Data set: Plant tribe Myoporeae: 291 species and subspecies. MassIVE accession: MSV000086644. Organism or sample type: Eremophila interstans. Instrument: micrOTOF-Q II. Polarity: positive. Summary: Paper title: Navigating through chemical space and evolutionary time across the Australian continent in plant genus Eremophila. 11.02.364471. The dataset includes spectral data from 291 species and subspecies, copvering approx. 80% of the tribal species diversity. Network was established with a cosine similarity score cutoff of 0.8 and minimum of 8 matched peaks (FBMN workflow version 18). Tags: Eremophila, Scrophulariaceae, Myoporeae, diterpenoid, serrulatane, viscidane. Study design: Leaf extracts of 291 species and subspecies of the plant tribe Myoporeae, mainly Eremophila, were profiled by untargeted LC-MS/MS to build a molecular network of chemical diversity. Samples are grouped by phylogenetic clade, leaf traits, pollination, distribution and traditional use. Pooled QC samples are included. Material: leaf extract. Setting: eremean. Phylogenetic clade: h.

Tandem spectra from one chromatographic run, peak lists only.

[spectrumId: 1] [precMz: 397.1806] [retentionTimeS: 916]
       m/e       Int.
   81.0673         63
   93.0699         83
  105.0704         92
  131.0838        180
  133.1016         84
  145.1003        367
  146.1019         76
  147.0447        999
  159.1168        101
  173.1485         64
  187.1491        836
  188.1485        191
  215.1448        129
  261.0440         65

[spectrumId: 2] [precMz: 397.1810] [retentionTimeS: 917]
       m/e       Int.
   81.0697         90
   93.0689         98
   95.0869        108
  107.0885         81
  119.0847         63
  131.0861        245
  145.0996        332
  146.1081         66
  147.0448        860
  148.0453         91
  159.1159         89
  187.1479        999
  188.1518        132
  215.1434        139

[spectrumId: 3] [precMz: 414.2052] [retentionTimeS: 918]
       m/e       Int.
   81.0667         72
   93.0817         45
   94.0843         48
   95.0890         52
  105.0652         53
  119.0478         53
  131.0836        132
  145.1000        140
  147.0431        843
  148.0497        159
  159.1141         75
  187.1479        999
  188.1518        174
  215.1447        104

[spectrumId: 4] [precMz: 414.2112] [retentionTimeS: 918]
       m/e       Int.
   93.0709         86
  107.0859         52
  119.0695         57
  131.0865        116
  145.1012        242
  147.0447        999
  147.1225         58
  148.0478        161
  159.1210         66
  186.1423         59
  187.1500        976
  188.1531        151
  215.1427        187
  216.1426         93

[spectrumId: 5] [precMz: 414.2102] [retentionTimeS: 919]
       m/e       Int.
  119.0470         54
  131.0847        115
  145.1004        137
  147.0445        922
  148.0504        122
  159.1160         70
  187.1491        999
  188.1514        169
  189.1565         61
  205.1435         48
  215.1449         80

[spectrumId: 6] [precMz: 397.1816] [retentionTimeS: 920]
       m/e       Int.
   81.0744         50
   91.0540         51
   93.0734         47
  105.0697        102
  107.0854         70
  131.0849        188
  145.0995        193
  146.1046         50
  147.0425        984
  148.0469         81
  159.1135         96
  187.1481        999
  188.1507        185
  215.1426        146

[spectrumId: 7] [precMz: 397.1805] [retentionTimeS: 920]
       m/e       Int.
   81.0679         63
   91.0529         67
   95.0823         78
  105.0721        118
  107.0846         89
  131.0858        206
  145.1039        227
  146.1037         59
  147.0448        704
  148.0484         88
  159.1172         65
  187.1477        999
  188.1523        129
  215.1420        136

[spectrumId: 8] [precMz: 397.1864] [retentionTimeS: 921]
       m/e       Int.
   91.0535         59
   93.0710         49
   95.0857         87
  105.0701        143
  107.0844        115
  131.0867        169
  145.1000        207
  147.0451        726
  148.0462        151
  159.1156        114
  173.1395         41
  187.1492        999
  188.1510        187
  215.1420        129

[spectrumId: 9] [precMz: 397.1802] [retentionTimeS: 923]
       m/e       Int.
   81.0692         44
   93.0707         76
   95.0862         47
  105.0691         51
  107.0831         63
  119.0503         42
  131.0861        225
  145.1012        218
  147.0448        766
  148.0463         68
  159.1161         76
  187.1484        999
  188.1514        160
  215.1419        134

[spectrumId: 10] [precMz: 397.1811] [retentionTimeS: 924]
       m/e       Int.
   93.0697         80
  105.0715         65
  107.0860         61
  131.0852        204
  145.1001        238
  147.0443        742
  148.0486         73
  159.1172        101
  187.1486        999
  188.1508        110
  215.1418         93

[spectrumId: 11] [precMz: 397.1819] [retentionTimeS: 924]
       m/e       Int.
   93.0694         72
   95.0855         62
  105.0692         76
  131.0855        170
  145.1006        206
  147.0438        747
  148.0478         72
  159.1151        101
  187.1482        999
  188.1514        157
  215.1455        121
  216.1480         42

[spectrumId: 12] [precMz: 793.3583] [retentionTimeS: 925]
       m/e       Int.
  147.0426        179
  187.1497        351
  188.1538         66
  351.1991        201
  352.1986         70
  379.1892        698
  380.1946        127
  397.1998        999
  398.2088        198
  399.2026         88

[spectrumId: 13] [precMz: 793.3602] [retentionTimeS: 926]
       m/e       Int.
  147.0526         85
  187.1475        440
  233.1553         51
  351.1932        162
  379.1877        496
  380.1935        161
  397.1966        999
  398.2068        327

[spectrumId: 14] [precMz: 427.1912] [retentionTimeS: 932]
       m/e       Int.
   91.0508         67
   93.0696        106
   95.0850         56
  107.0886         83
  117.0365         69
  131.0852        108
  145.0262        114
  145.0996        209
  159.1221         69
  177.0552        865
  178.0608        112
  187.1477        999
  188.1538        132
  215.1388        182

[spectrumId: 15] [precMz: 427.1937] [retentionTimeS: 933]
       m/e       Int.
   93.0690        126
  105.0663         58
  107.0846        100
  119.0836         60
  131.0840        109
  145.1027        258
  159.1147         60
  177.0527        999
  178.0609        109
  180.0746         56
  187.1468        772
  188.1499        167
  215.1458        123
  216.1462         61

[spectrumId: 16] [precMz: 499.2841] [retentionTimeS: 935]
       m/e       Int.
  105.0739        135
  131.0855        192
  145.1019        141
  159.1132        117
  163.1157        154
  175.1146        253
  185.1338        122
  187.1495        999
  203.1475        158
  205.1577        400
  215.1457        407
  231.1371        321
  233.1534        699
  234.1563        202

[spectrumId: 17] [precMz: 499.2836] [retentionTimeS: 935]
       m/e       Int.
  119.0785         86
  131.0844        108
  145.1003        198
  163.1100        150
  175.1115        209
  185.1301         97
  187.1480        999
  188.1456        137
  203.1425        232
  205.1579        430
  215.1423        178
  231.1383        273
  233.1520        528
  234.1527        149

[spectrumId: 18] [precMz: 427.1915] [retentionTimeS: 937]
       m/e       Int.
   93.0705         40
   95.0838         50
  105.0664         79
  131.0827        148
  145.0302         58
  145.1020        129
  159.1158         48
  177.0541        999
  178.0618         96
  187.1490        680
  188.1579         54
  215.1431         80

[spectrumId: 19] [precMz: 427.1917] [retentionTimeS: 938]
       m/e       Int.
   93.0702         86
   95.0856         81
  117.0701         42
  131.0844        188
  145.0301         99
  145.0997        193
  146.1083         41
  159.1177         59
  177.0540        999
  178.0582        111
  187.1482        804
  188.1540        116
  215.1418        140

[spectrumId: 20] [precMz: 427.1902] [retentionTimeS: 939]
       m/e       Int.
   93.0709         59
   95.0850         42
  107.0857         55
  131.0849         92
  145.0298         61
  145.1028        118
  159.1181         70
  177.0549        999
  178.0565         82
  187.1480        766
  188.1520        113
  215.1416        128

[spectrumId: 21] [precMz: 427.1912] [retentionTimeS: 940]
       m/e       Int.
   93.0698         54
  105.0711         44
  107.0872         41
  131.0855        134
  145.0267         60
  145.1007        166
  159.1159         64
  177.0548        999
  178.0584        107
  187.1477        831
  188.1510        135
  215.1430        121

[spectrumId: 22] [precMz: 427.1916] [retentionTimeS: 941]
       m/e       Int.
   93.0691         44
  131.0851        136
  145.0289         67
  145.1006        136
  159.1159         76
  177.0548        999
  178.0579        118
  187.1483        798
  188.1517        120
  215.1426        111

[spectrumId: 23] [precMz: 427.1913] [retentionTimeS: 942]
       m/e       Int.
   93.0699         68
   95.0861         42
  105.0692         48
  131.0853        153
  145.0287         68
  145.1016        145
  159.1176         77
  177.0547        999
  178.0599        113
  187.1479        921
  188.1509        124
  215.1428        115

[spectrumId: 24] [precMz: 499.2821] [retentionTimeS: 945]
       m/e       Int.
  131.0849        168
  145.0984        139
  163.1088        261
  175.1135        137
  185.1333        334
  187.1479        999
  188.1510        181
  203.1405        179
  205.1579        427
  213.1362        146
  215.1424        559
  231.1454        317
  233.1538        904
  234.1631        131

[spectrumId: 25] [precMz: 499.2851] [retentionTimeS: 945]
       m/e       Int.
  105.0676        108
  131.0886        127
  145.1027        201
  163.1118        120
  175.1097        175
  185.1352         85
  187.1495        999
  188.1505        118
  203.1441        117
  205.1623        308
  215.1442        531
  231.1408        265
  233.1534        571
  234.1558         84

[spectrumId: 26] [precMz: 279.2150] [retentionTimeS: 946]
       m/e       Int.
   67.0547        322
   81.0700        999
   83.0858        128
   93.0720        127
   95.0869        442
  105.0694        107
  107.0889        203
  109.0995        225
  119.0842        237
  131.0865        171
  133.0985        102
  143.0857        112
  157.1005        158
  189.1578        109

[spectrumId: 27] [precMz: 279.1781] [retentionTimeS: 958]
       m/e       Int.
   79.0552        315
   81.0711        340
   91.0563        391
   93.0703        398
  105.0720        342
  107.0861        559
  109.1006        453
  117.0706        315
  119.0847        610
  121.1017        374
  131.0853        328
  133.1000        368
  145.1018        999
  159.1158        592

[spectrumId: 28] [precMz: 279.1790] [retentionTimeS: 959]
       m/e       Int.
   81.0700        443
   91.0534        318
   93.0711        557
   95.0855        497
  105.0711        462
  107.0863        429
  109.1020        330
  119.0867        332
  121.0997        397
  131.0862        431
  133.1021        295
  145.1011        999
  159.1179        451
  201.1635        430

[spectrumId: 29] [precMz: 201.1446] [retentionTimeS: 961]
       m/e       Int.
   67.0539        154
   79.0550        213
   81.0697        242
   91.0553        436
   93.0704        226
   95.0864        227
  105.0703        999
  107.0846        205
  109.1010        220
  119.0862        541
  131.0851        174
  133.1009        424
  145.1028        167
  147.1170        557

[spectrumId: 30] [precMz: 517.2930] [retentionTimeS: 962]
       m/e       Int.
  175.1129        175
  185.1300        130
  187.1501        930
  188.1527        236
  203.1413        462
  205.1610        224
  215.1427        999
  216.1415        165
  231.1358        604
  232.1424        142
  233.1538        547
  463.2885        147
  481.2982        419
  499.3157        140

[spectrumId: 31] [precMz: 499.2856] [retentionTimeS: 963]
       m/e       Int.
  105.0766        102
  131.0850        170
  163.1127        237
  175.1079        142
  185.1356        148
  187.1485        999
  188.1541        308
  203.1430        191
  205.1595        472
  215.1433        416
  216.1482        140
  231.1372        412
  233.1532        675
  234.1558        206

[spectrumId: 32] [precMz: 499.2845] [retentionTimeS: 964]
       m/e       Int.
  131.0886         96
  145.1014        155
  159.1165         71
  163.1124        183
  185.1336        182
  187.1495        999
  188.1544        182
  203.1445        173
  205.1618        328
  206.1637         66
  215.1434        415
  231.1395        207
  233.1537        536
  234.1569        101

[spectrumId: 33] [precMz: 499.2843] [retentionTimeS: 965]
       m/e       Int.
  105.0717         84
  131.0875        122
  145.1034        134
  163.1111        243
  185.1324        116
  187.1479        999
  188.1496        130
  203.1411        201
  205.1616        314
  206.1625        119
  215.1445        357
  231.1402        249
  233.1534        732
  234.1616        128

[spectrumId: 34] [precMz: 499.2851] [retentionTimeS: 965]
       m/e       Int.
  105.0697        128
  131.0832        173
  145.1005        150
  159.1145        116
  163.1153        129
  185.1333        210
  187.1485        999
  188.1512        183
  203.1432        189
  205.1577        502
  215.1418        432
  231.1399        186
  233.1533        792
  234.1563        144

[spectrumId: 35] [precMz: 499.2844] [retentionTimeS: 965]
       m/e       Int.
  105.0696        102
  131.0874        119
  159.1185        113
  163.1096        253
  175.1112        101
  187.1483        999
  188.1488        195
  203.1440        173
  205.1587        393
  206.1605         93
  215.1434        354
  231.1389        313
  233.1521        772
  234.1564         81

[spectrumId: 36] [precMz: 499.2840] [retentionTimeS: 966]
       m/e       Int.
   95.0834        100
  145.1019        216
  159.1142        106
  163.1115        177
  185.1320        126
  187.1493        999
  188.1523        205
  203.1460        214
  205.1609        396
  215.1430        426
  231.1390        262
  232.1422        135
  233.1520        896
  234.1563        146

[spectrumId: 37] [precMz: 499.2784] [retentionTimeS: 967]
       m/e       Int.
   91.0559        165
  163.1118        349
  175.1173        149
  185.1324        140
  187.1493        999
  188.1536        183
  203.1430        227
  205.1595        528
  215.1438        571
  216.1447        135
  231.1412        433
  233.1550        948
  234.1617        154
  251.1672        124

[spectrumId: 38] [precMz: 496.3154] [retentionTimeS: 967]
       m/e       Int.
  104.1063        667
  105.1048        107
  125.0332         81
  131.0910         91
  163.1124        121
  175.1094        116
  184.0730        904
  185.1284        101
  187.1494        999
  203.1427         86
  205.1601        298
  215.1460        174
  231.1421        102
  233.1515        430

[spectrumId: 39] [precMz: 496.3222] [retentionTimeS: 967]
       m/e       Int.
   86.0952         71
  104.1086        606
  105.1130         89
  145.1038        121
  147.1129         63
  163.1144        113
  184.0731        999
  185.0809        107
  187.1477        679
  205.1585        350
  215.1532        137
  231.1378        151
  233.1548        370
  478.3304         80

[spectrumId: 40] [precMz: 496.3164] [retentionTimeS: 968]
       m/e       Int.
   86.0991         66
  104.1077        705
  145.1013        113
  163.1127        145
  175.1099         79
  184.0763        999
  185.1338         69
  187.1481        576
  203.1417        116
  205.1591        168
  215.1423        136
  231.1415         87
  233.1557        232
  478.3268         68

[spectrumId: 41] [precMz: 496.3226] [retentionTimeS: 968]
       m/e       Int.
  104.1074        655
  145.1006         53
  159.1119         50
  175.1074         50
  184.0729        999
  185.0739         62
  185.1332         72
  187.1464        187
  203.1474         71
  205.1614         70
  215.1409        132
  231.1350        109
  233.1533        190
  258.1148         60

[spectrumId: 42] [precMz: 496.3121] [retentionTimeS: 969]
       m/e       Int.
   86.0981         69
  104.1068        503
  105.0727         47
  131.0966         75
  175.1109        104
  184.0753        999
  185.0719         45
  185.1357         60
  187.1496        144
  205.1620         57
  215.1364         65
  231.1359         69
  233.1607        146

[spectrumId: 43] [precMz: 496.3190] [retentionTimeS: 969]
       m/e       Int.
   86.0987         70
  104.1069        876
  105.1127         72
  175.1100         93
  184.0736        999
  185.0760        171
  187.1510        205
  205.1564        104
  205.1829        131
  215.1452         94
  231.1513         77
  233.1516        135
  313.2893         75
  478.3223         67

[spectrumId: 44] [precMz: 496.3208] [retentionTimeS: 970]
       m/e       Int.
   86.0960         56
  104.1065        899
  105.1106         46
  131.0866         55
  145.1003         53
  184.0740        999
  185.0788         81
  187.1464        133
  203.1448         47
  205.1544         51
  215.1404         66
  231.1605         53
  233.1577         71
  313.2800         62

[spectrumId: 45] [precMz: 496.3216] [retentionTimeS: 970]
       m/e       Int.
  104.1075        664
  175.1053         55
  184.0741        999
  185.0719        107
  187.1480        199
  215.1376         46
  231.1407         43
  233.1551         88
  478.3225         71

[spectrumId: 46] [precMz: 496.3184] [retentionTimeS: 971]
       m/e       Int.
   86.0974         62
  104.1060        764
  184.0733        999
  185.0787         67
  187.1471        106
  215.1424         71
  231.1524         64
  233.1575         62
  245.1238         41
  258.1248         51
  313.2931         56
  478.3258         68

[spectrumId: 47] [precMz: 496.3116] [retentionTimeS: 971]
       m/e       Int.
   86.0946         57
  104.1064        768
  175.1127         44
  184.0725        999
  185.0791         71
  185.1295         46
  187.1483        145
  215.1349         52
  231.1364         54
  233.1578         41
  249.1441         48
  258.1177         42
  478.3319         63
  479.3438         52

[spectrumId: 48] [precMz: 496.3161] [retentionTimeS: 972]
       m/e       Int.
   86.0968         88
  104.1072        779
  105.1101         70
  175.1098         59
  184.0737        999
  185.0682         68
  185.1318         50
  187.1476        107
  203.1374         47
  217.1640         53
  233.1533         65
  249.1477         86
  313.2940         64
  478.3362         83

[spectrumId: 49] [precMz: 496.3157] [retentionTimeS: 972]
       m/e       Int.
   86.0970         97
  104.1077        630
  145.0970         49
  175.1108         54
  184.0726        999
  187.1493         85
  203.1391         55
  205.1610         56
  231.1384         84
  247.1281         52
  258.1100         61
  313.2666         59
  345.1053         57
  479.3317         58

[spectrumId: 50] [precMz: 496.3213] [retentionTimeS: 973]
       m/e       Int.
   86.0956         46
  104.1066        683
  105.1078         49
  143.0945         43
  166.0818         41
  175.1119         44
  184.0740        999
  185.0775         48
  187.1482         66
  215.1396         60
  229.1221         49
  233.1565         52
  247.1262         50

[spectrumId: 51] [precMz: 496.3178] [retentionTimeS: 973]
       m/e       Int.
   86.0986         56
  104.1077        808
  165.0528         50
  175.1141        134
  184.0750        999
  185.1382         68
  187.1434         65
  203.1362         46
  215.1431         55
  229.1218         90
  233.1493         98
  313.2760         65
  345.1046         55
  478.3281        101

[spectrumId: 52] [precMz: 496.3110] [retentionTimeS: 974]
       m/e       Int.
   86.0954         61
  104.1075        591
  184.0744        999
  185.0785         47
  207.1558         62
  233.1590         50
  247.1312         44
  478.3436         46

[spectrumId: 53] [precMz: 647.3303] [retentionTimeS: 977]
       m/e       Int.
  147.0441        579
  148.0436         85
  175.1120        112
  187.1491        999
  188.1520        165
  205.1735         63
  215.1412        109
  233.1522        123
  234.1682         53
  351.1980        179
  352.2052         52
  379.1814         51
  397.1931        140
  565.3291         56

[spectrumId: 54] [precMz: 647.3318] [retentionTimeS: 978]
       m/e       Int.
  147.0442        335
  175.1145        115
  187.1487        999
  188.1535        175
  215.1448        102
  233.1525         90
  351.1970        169
  352.2143         53
  369.1847         42
  379.1918        126
  397.1997        133
  398.2226         56
  447.3146         45
  629.3398         83

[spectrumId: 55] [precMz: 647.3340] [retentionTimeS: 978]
       m/e       Int.
  145.0996         74
  147.0418        462
  175.1083         95
  187.1482        999
  188.1499        257
  189.1720         56
  205.1575         63
  205.1902         57
  215.1425        223
  233.1526        157
  351.2018        109
  379.1955        115
  397.1976        113
  398.1977         52

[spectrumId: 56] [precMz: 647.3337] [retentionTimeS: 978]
       m/e       Int.
  145.1001         57
  147.0441        328
  175.1118         75
  187.1486        999
  188.1520        137
  205.1564         53
  215.1414        162
  215.1716         78
  233.1635         66
  351.1922        220
  379.1899         71
  380.1989         53
  397.2004         64
  583.3362         47

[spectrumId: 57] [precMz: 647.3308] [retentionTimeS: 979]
       m/e       Int.
  147.0444        366
  175.1120        116
  187.1487        999
  188.1512        202
  213.1166         49
  215.1429        154
  215.2006         45
  233.1487        127
  351.1982        170
  379.1870        110
  380.1892         54
  397.1954         52
  398.2137         68
  447.3529         46

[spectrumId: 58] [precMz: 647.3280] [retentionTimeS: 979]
       m/e       Int.
  146.0996         59
  147.0441        549
  175.1089        101
  187.1490        999
  188.1527        220
  215.1465        198
  216.1478        112
  233.1491        198
  333.1812         73
  351.2021        148
  352.1976         87
  379.1921        119
  397.2052        180
  425.2844         56

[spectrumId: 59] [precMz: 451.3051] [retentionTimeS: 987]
       m/e       Int.
  105.0724         64
  133.0943         64
  145.0978        106
  159.1199        120
  173.1264         56
  187.1452         90
  201.1261         60
  201.1632        999
  202.1655        268
  215.1411         57
  233.1532         60
  301.0686         53

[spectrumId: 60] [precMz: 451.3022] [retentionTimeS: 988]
       m/e       Int.
  107.0837         71
  117.0674         55
  119.0818         67
  121.0998         74
  131.0833         82
  145.0992        189
  146.0968         75
  159.1200        144
  163.1127         62
  185.1080         59
  201.1665        999
  202.1685        134
  233.1518         69
  297.2249         59
